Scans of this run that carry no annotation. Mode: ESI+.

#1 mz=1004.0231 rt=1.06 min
607.6517 (66), 707.4280 (66), 709.0857 (75), 715.9361 (61), 731.7088 (63), 734.1204 (74), 753.8572 (91), 769.0311 (70), 882.8178 (89), 913.6408 (61), 943.9974 (999), 944.2228 (77), 944.9913 (243), 945.0642 (83)

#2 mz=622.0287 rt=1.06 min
291.9459 (68), 295.0314 (62), 311.9420 (64), 336.9477 (58), 373.9644 (80), 406.0595 (85), 422.7809 (92), 438.9171 (60), 477.0500 (57), 513.9659 (61), 539.9993 (320), 541.0229 (58), 543.0058 (57), 622.0284 (999)

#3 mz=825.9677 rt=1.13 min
323.1470 (178), 466.9633 (108), 469.7090 (106), 481.9479 (160), 508.6967 (149), 572.5699 (110), 584.6888 (122), 586.8219 (112), 623.8570 (155), 693.9664 (102), 706.9902 (141), 718.8309 (185), 821.9954 (209), 825.9655 (999)

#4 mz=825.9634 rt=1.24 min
181.0821 (116), 197.0746 (107), 246.0764 (120), 257.1306 (133), 348.0986 (123), 475.3415 (91), 530.7786 (86), 546.7288 (141), 559.7614 (136), 589.9921 (95), 639.8786 (103), 642.3730 (115), 737.0571 (115), 825.9674 (999)

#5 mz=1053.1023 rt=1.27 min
239.0755 (194), 339.0679 (146), 501.0151 (163), 504.0940 (127), 560.8197 (132), 590.8959 (132), 815.9574 (132), 921.9954 (999), 923.0112 (370), 924.0078 (132), 943.9880 (132), 1012.9451 (148), 1039.9441 (165), 1048.9762 (127)

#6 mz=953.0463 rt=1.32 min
366.6821 (116), 378.8454 (109), 442.4901 (176), 526.7589 (118), 546.0944 (148), 548.6028 (154), 561.9699 (125), 629.0348 (138), 716.4786 (152), 834.3426 (129), 922.0317 (999), 922.0963 (107), 923.0198 (300), 941.4755 (125)

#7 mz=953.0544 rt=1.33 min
177.0847 (95), 463.8354 (81), 598.8813 (119), 607.7389 (147), 652.6826 (108), 663.8288 (116), 681.1741 (92), 737.0105 (82), 751.0604 (111), 785.7025 (77), 872.9146 (93), 921.9979 (999), 922.9933 (192), 923.0449 (184)

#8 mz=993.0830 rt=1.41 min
187.0558 (94), 368.7196 (61), 428.1322 (124), 450.1173 (85), 458.5188 (91), 548.7713 (54), 665.6628 (57), 737.7524 (62), 784.8694 (101), 795.2725 (68), 808.5530 (53), 860.8271 (55), 922.0015 (999), 923.0128 (187)

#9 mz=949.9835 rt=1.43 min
406.7172 (125), 411.8526 (179), 413.2798 (198), 414.8445 (106), 424.4644 (161), 480.4838 (115), 560.9530 (123), 591.9612 (125), 622.0504 (156), 653.9314 (125), 662.2490 (167), 797.2001 (183), 824.0800 (108), 922.0016 (999)

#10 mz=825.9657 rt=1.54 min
337.8961 (99), 455.1832 (118), 498.2298 (124), 517.0124 (115), 527.8190 (99), 566.8899 (113), 566.9540 (217), 576.5911 (117), 588.8233 (111), 600.7185 (106), 602.8164 (113), 623.9485 (134), 823.0203 (117), 825.9615 (999)

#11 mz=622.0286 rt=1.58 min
227.0569 (117), 236.1293 (67), 317.9909 (77), 354.0197 (69), 398.8947 (51), 404.9792 (67), 415.9673 (51), 455.9900 (76), 463.7758 (57), 467.7748 (55), 477.9901 (110), 540.0141 (432), 558.0247 (61), 622.0250 (999)

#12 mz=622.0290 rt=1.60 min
275.8617 (72), 303.9773 (55), 331.9536 (51), 332.9724 (51), 339.2236 (51), 457.9734 (52), 475.9816 (57), 477.9909 (134), 481.2114 (54), 489.9328 (49), 540.0093 (143), 540.9969 (85), 557.9968 (51), 622.0306 (999)

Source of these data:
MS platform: maXis
This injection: run type: blank; method: C18 reversed phase, ESI, maXis Q-TOF
Dataset: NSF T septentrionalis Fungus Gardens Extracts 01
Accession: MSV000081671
